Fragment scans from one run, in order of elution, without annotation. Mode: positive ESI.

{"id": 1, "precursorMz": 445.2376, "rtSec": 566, "peaks": [[445.2423, 100], [443.4162, 4], [443.3396, 67], [443.2813, 9], [443.2331, 6], [442.3281, 4], [426.3874, 5], [410.0855, 5], [404.9895, 4], [399.2401, 15], [377.1882, 4], [356.1716, 5], [333.1162, 6], [331.9491, 17], [315.0962, 3], [297.9841, 4], [274.0917, 5], [263.9592, 8], [259.0272, 7], [242.9097, 7], [233.0587, 4], [231.0642, 4], [226.9567, 7], [216.9205, 4], [206.8728, 4], [191.0161, 6], [184.9896, 4], [168.9916, 4], [158.9646, 12], [148.0112, 5], [147.0146, 5], [137.0426, 4], [101.0699, 6], [90.9773, 5], [87.9763, 4], [80.9486, 7]]}

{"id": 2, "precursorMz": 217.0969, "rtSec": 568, "peaks": [[201.1099, 18], [188.9766, 23], [181.0729, 21], [177.1142, 19], [176.0805, 19], [162.1020, 16], [151.9481, 26], [107.0851, 15], [80.9477, 100]]}

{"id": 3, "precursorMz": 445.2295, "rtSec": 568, "peaks": [[443.3369, 100], [443.2828, 10], [407.3150, 6], [401.1662, 5], [399.9334, 5], [399.2386, 13], [390.1813, 8], [389.1693, 9], [389.1209, 7], [372.1617, 7], [359.8341, 8], [343.1741, 9], [333.1196, 6], [315.1079, 6], [309.9964, 7], [303.1826, 6], [287.0949, 7], [283.1094, 8], [263.9594, 7], [243.0762, 6], [239.1127, 6], [239.0769, 9], [218.0561, 7], [216.9214, 10], [214.0083, 6], [213.9832, 7], [213.9571, 5], [207.0647, 6], [197.1319, 6], [196.0721, 6], [181.0829, 6], [170.0278, 8], [150.0741, 10], [143.9991, 8], [142.1201, 8], [80.9463, 9]]}

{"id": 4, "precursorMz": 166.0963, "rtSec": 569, "peaks": [[166.0984, 100], [148.0848, 5], [143.8324, 3], [125.0725, 9], [124.0868, 78], [84.0455, 3]]}

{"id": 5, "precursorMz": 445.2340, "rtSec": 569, "peaks": [[445.2377, 100], [443.3378, 49], [443.2642, 10], [443.2317, 7], [443.1449, 4], [400.2270, 6], [399.9238, 6], [399.2394, 5], [396.9098, 4], [389.1443, 3], [389.1147, 4], [373.2143, 4], [354.2018, 5], [346.1891, 3], [343.1648, 8], [337.1032, 5], [316.0992, 4], [315.0905, 3], [306.8885, 3], [277.2066, 3], [264.9515, 7], [263.9530, 6], [260.0330, 3], [255.1171, 4], [242.9258, 4], [239.0909, 4], [237.1107, 6], [235.1313, 3], [226.9571, 3], [181.0837, 4], [176.1085, 4], [175.1312, 4], [153.0940, 5], [148.0095, 5], [82.9480, 4], [80.9414, 4]]}

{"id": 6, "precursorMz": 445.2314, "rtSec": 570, "peaks": [[445.2374, 100], [443.3320, 99], [443.2663, 11], [443.2157, 22], [442.7592, 5], [428.1114, 5], [423.1980, 7], [400.2437, 5], [399.2290, 12], [389.1717, 21], [374.3115, 5], [371.1533, 4], [369.2055, 5], [345.2104, 6], [333.0981, 8], [331.9453, 10], [328.1475, 6], [315.0963, 11], [311.1949, 5], [311.1444, 5], [308.0054, 5], [275.0451, 5], [265.1019, 5], [259.0306, 7], [239.0864, 6], [235.9624, 4], [195.0927, 5], [185.8869, 6], [173.0731, 5], [159.0150, 5], [148.0854, 5], [147.0135, 5], [133.0901, 6], [125.0173, 4], [119.0847, 5], [90.9776, 5]]}

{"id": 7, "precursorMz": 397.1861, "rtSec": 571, "peaks": [[395.1909, 45], [395.0945, 29], [381.1319, 18], [341.1525, 22], [339.0954, 22], [338.1543, 19], [337.1958, 18], [337.1364, 19], [330.2431, 20], [329.1708, 25], [310.1606, 18], [284.8156, 26], [282.1053, 21], [270.9503, 25], [265.9125, 17], [259.0126, 17], [254.1085, 22], [251.1275, 30], [241.0367, 21], [239.0783, 21], [235.1532, 17], [226.9540, 56], [204.1928, 32], [196.1288, 22], [195.9708, 19], [189.0774, 24], [184.8844, 24], [159.9650, 40], [158.9590, 100], [155.9899, 35], [155.0682, 43], [148.0825, 17], [97.0924, 19], [90.9774, 55], [87.9751, 20], [83.0584, 21]]}

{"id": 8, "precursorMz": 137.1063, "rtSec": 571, "peaks": [[137.1078, 100], [123.0892, 6], [122.0845, 9], [121.0767, 10], [95.0605, 6], [94.0389, 9]]}

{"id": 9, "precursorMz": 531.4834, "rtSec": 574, "peaks": [[531.4899, 100], [529.4635, 4], [529.2783, 4], [516.8075, 3], [507.3352, 3], [485.3081, 4], [473.3582, 3], [454.9449, 3], [368.9525, 4], [342.0158, 4], [337.0972, 3], [311.8501, 3], [282.1717, 3], [280.9412, 3], [259.0047, 3], [252.8901, 4], [236.1576, 4], [227.9631, 5], [226.9503, 16], [216.9182, 5], [191.0186, 3], [190.9925, 3], [190.0210, 4], [189.1572, 4], [183.1136, 3], [176.9711, 5], [171.2114, 3], [171.1185, 3], [170.0315, 4], [169.0304, 4], [165.0510, 3], [158.9636, 12], [154.0965, 4], [95.0897, 4], [90.9782, 5], [80.9440, 3]]}

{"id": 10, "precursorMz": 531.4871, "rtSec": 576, "peaks": [[531.4860, 100], [529.5400, 1], [529.4133, 2], [529.3673, 2], [529.3429, 1], [529.2554, 2], [528.4105, 2], [528.3572, 1], [459.2872, 2], [414.9532, 3], [371.2392, 1], [368.9529, 2], [345.2455, 1], [331.9438, 2], [329.1777, 1], [328.0702, 2], [326.8772, 2], [318.9969, 1], [271.1077, 1], [263.9626, 2], [258.0023, 1], [243.1999, 2], [235.1582, 2], [227.9566, 2], [226.9515, 14], [216.9201, 1], [195.1223, 1], [191.1461, 1], [179.1782, 1], [169.0770, 1], [162.9992, 3], [158.9634, 5], [152.9630, 2], [105.0032, 1], [101.0710, 1], [90.9773, 5]]}

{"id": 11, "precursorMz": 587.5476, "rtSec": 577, "peaks": [[587.5472, 100], [570.5067, 6], [496.8948, 8], [494.8918, 19], [473.3818, 6], [434.9695, 5], [386.9821, 8], [380.8928, 6], [368.9595, 7], [353.9243, 8], [353.2017, 7], [337.1183, 8], [329.1417, 7], [326.9888, 7], [299.1533, 10], [287.1480, 6], [284.9155, 9], [275.1355, 5], [273.1493, 7], [271.1104, 9], [264.2551, 5], [253.9301, 6], [248.9030, 5], [235.9714, 5], [226.9453, 9], [216.9185, 5], [213.9803, 7], [209.1163, 6], [186.1218, 7], [183.9083, 6], [177.0200, 11], [162.9046, 7], [161.0145, 5], [138.0242, 7], [135.0936, 7], [87.9749, 6]]}

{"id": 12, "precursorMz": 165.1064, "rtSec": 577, "peaks": [[148.0860, 15], [148.0688, 4], [125.0715, 11], [124.0861, 100], [107.0581, 7], [84.0450, 4], [83.0597, 5]]}

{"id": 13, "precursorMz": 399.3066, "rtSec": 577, "peaks": [[399.3061, 100], [397.4172, 2], [397.3028, 4], [397.2411, 2], [397.1705, 3], [395.7061, 2], [354.2483, 3], [343.2234, 2], [338.1486, 2], [332.1507, 2], [329.2119, 4], [298.1304, 2], [286.8104, 2], [273.0878, 2], [267.0857, 2], [263.9547, 2], [262.9278, 2], [261.1107, 2], [254.1502, 3], [250.0593, 2], [239.0914, 2], [233.8830, 2], [233.0212, 2], [226.9476, 8], [213.0472, 2], [196.1050, 2], [181.0820, 3], [158.9597, 2], [152.9655, 5], [147.0177, 3], [137.0587, 2], [133.0877, 3], [123.0418, 2], [90.9781, 7], [85.0219, 2]]}

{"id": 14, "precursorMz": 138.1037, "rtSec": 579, "peaks": [[138.1021, 100], [121.0758, 12], [79.0182, 6]]}

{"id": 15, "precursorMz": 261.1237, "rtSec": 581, "peaks": [[261.1275, 100], [259.2865, 6], [245.1436, 8], [244.9914, 5], [234.1032, 7], [226.1175, 9], [205.1124, 6], [203.0809, 7], [161.0933, 6], [158.9640, 13], [148.1099, 8], [148.0048, 7], [126.0242, 18], [119.9610, 5], [90.9813, 6], [88.9832, 7], [76.0007, 5]]}

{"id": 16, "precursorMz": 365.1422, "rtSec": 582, "peaks": [[365.1370, 100], [363.2519, 1], [363.2187, 1], [344.0891, 1], [319.1430, 2], [307.1475, 2], [305.1294, 1], [296.9973, 1], [293.0987, 1], [282.8851, 1], [277.3332, 1], [275.1812, 1], [252.8747, 1], [243.0920, 3], [230.9829, 1], [229.7691, 1], [228.9619, 1], [227.9511, 1], [227.8855, 1], [226.9530, 4], [218.9938, 1], [217.0729, 1], [202.8890, 1], [195.9710, 1], [170.0273, 1], [158.9644, 11], [140.0715, 2], [90.9758, 11]]}

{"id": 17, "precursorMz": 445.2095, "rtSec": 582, "peaks": [[443.3349, 100], [443.2541, 7], [443.1924, 10], [442.3190, 7], [436.4923, 6], [427.3227, 4], [427.2690, 5], [418.7112, 7], [411.2196, 7], [411.0433, 7], [385.3290, 5], [380.1326, 5], [341.1947, 6], [333.0879, 5], [331.9445, 9], [328.9561, 6], [315.0866, 5], [309.8802, 5], [305.1067, 6], [276.9405, 5], [263.9627, 10], [259.0279, 5], [255.8310, 7], [249.0683, 5], [226.9887, 4], [226.9584, 9], [218.9213, 4], [195.9726, 6], [188.0296, 5], [182.1198, 4], [179.0694, 8], [177.1042, 6], [171.0409, 5], [137.8170, 5], [123.0046, 5], [90.9753, 5]]}

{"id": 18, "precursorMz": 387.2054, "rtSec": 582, "peaks": [[387.1997, 100], [385.2593, 27], [385.1878, 11], [384.3889, 3], [384.3655, 2], [384.2963, 4], [372.2504, 6], [345.1606, 2], [342.1948, 3], [341.2070, 6], [341.1306, 3], [340.8261, 3], [333.3092, 2], [333.2697, 3], [324.3313, 3], [319.0774, 3], [292.9464, 2], [284.2697, 4], [277.0689, 2], [275.0544, 3], [252.8748, 4], [235.1218, 3], [234.0173, 4], [231.9545, 2], [231.1148, 5], [216.9195, 4], [203.0299, 4], [190.0235, 5], [187.0031, 3], [169.0399, 8], [168.0357, 10], [132.9889, 3], [123.0426, 3], [114.0287, 5], [90.9775, 3], [80.9466, 7]]}

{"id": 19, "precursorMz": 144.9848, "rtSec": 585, "peaks": [[144.9823, 33], [131.9612, 11], [123.9620, 3], [121.9658, 100]]}

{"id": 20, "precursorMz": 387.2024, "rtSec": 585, "peaks": [[387.2041, 100], [385.2950, 17], [385.2608, 19], [385.1744, 3], [381.2849, 4], [372.2320, 4], [353.2050, 2], [342.1937, 2], [341.1954, 3], [341.0237, 4], [320.8615, 3], [311.1435, 4], [297.1721, 2], [297.1281, 2], [256.1108, 4], [255.1473, 3], [255.1216, 3], [241.9724, 3], [217.9261, 3], [216.9239, 8], [212.0458, 2], [195.9741, 2], [195.0923, 3], [191.0194, 4], [190.0222, 2], [171.0270, 2], [169.0342, 7], [152.0070, 2], [151.0116, 3], [148.9848, 3], [148.0091, 9], [134.0153, 4], [101.0734, 3], [98.9207, 3], [90.9720, 4], [80.9478, 2]]}

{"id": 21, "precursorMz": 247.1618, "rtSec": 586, "peaks": [[231.1638, 5], [225.9772, 4], [207.0735, 3], [206.1424, 4], [204.9919, 3], [190.0957, 6], [189.1080, 6], [165.1160, 5], [159.0823, 5], [158.0280, 4], [148.0887, 12], [125.0900, 4], [124.0868, 100], [80.9477, 5]]}

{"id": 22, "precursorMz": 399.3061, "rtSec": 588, "peaks": [[399.3063, 100], [397.4230, 3], [397.3525, 6], [397.3213, 6], [397.2773, 4], [397.2124, 4], [355.2023, 3], [339.0271, 4], [333.0118, 4], [331.9933, 3], [323.1508, 4], [312.9902, 7], [305.0949, 4], [296.8955, 3], [293.1555, 4], [265.0040, 6], [263.1659, 3], [262.0807, 3], [251.1238, 3], [241.9780, 4], [235.9613, 5], [235.0922, 5], [233.0423, 6], [232.9088, 3], [231.9464, 4], [228.9752, 4], [214.1255, 6], [211.0993, 6], [205.1008, 4], [202.9927, 4], [184.8876, 3], [183.0333, 4], [168.0715, 4], [82.9433, 5]]}

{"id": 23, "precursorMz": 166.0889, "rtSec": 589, "peaks": [[149.0903, 3], [125.0837, 15], [124.0870, 100], [84.0459, 4]]}

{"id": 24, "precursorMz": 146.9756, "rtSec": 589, "peaks": [[133.9610, 5], [124.9654, 3], [123.9641, 100]]}

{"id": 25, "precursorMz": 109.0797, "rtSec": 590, "peaks": [[109.0760, 100], [83.0590, 4]]}

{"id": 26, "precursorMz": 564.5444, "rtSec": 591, "peaks": [[562.5227, 5], [562.3972, 8], [562.3271, 32], [561.5346, 4], [561.4858, 6], [561.3252, 61], [560.1219, 4], [549.5347, 5], [548.5423, 10], [547.5295, 17], [546.5208, 49], [528.5242, 6], [515.3284, 6], [504.4053, 4], [453.8592, 5], [425.0899, 8], [397.0319, 6], [380.1448, 7], [362.9281, 9], [345.2408, 4], [327.3351, 6], [295.8936, 12], [282.3111, 4], [282.2800, 21], [266.2712, 7], [265.2732, 21], [264.2709, 100], [264.2291, 11], [252.2661, 20], [226.9528, 14], [203.0615, 4], [191.0017, 6], [186.8871, 4], [158.9653, 17], [126.1306, 7], [90.9773, 5]]}

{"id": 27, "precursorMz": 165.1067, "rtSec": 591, "peaks": [[162.9254, 3], [148.0858, 9], [146.9560, 4], [138.1004, 5], [126.0884, 5], [125.1052, 5], [125.0847, 18], [124.0857, 100], [122.0844, 6], [116.0494, 6], [83.0569, 13], [81.0471, 7]]}

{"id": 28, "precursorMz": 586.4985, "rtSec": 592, "peaks": [[584.3953, 62], [584.3021, 26], [583.8801, 42], [583.3857, 82], [566.5397, 25], [518.9737, 26], [499.0264, 29], [496.9105, 37], [496.8727, 37], [495.8965, 27], [494.8953, 100], [452.9509, 23], [416.0074, 30], [388.2035, 28], [357.9521, 22], [337.1238, 27], [330.1345, 33], [303.9540, 56], [294.9548, 24], [284.2932, 33], [276.0415, 27], [271.9385, 34], [263.9603, 33], [253.9196, 28], [235.9639, 38], [226.9492, 54], [220.0484, 23], [216.9249, 38], [195.9701, 60], [184.8899, 21], [181.0862, 30], [180.0677, 27], [173.0744, 23], [162.9628, 34], [127.0573, 21], [125.0848, 23]]}

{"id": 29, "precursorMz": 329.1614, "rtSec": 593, "peaks": [[329.1570, 100], [327.2782, 7], [327.2502, 5], [327.1722, 4], [286.9904, 4], [284.1497, 8], [283.1551, 4], [273.0803, 5], [267.2254, 6], [237.1681, 4], [227.1843, 8], [223.0993, 5], [212.1171, 5], [207.1217, 13], [205.0777, 4], [197.0758, 6], [192.1412, 4], [190.9848, 7], [183.0619, 4], [158.9622, 4], [155.9619, 4], [149.0626, 10], [148.0900, 5], [135.0401, 6], [122.0019, 4], [107.0851, 7], [105.0047, 4], [104.0099, 4], [90.9767, 47]]}

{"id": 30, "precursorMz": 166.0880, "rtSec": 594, "peaks": [[148.0876, 12], [125.0885, 9], [125.0700, 7], [124.0858, 100], [109.0744, 3], [107.0560, 4], [93.0732, 3], [84.0481, 4], [81.0440, 4]]}

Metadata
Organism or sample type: Homo sapiens
Acquired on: impact
Time: day 24
Clinical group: healthy
Material: feces
Method: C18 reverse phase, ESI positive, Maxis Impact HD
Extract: ethanol-water (9:1)
Data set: Malawi Legume Study
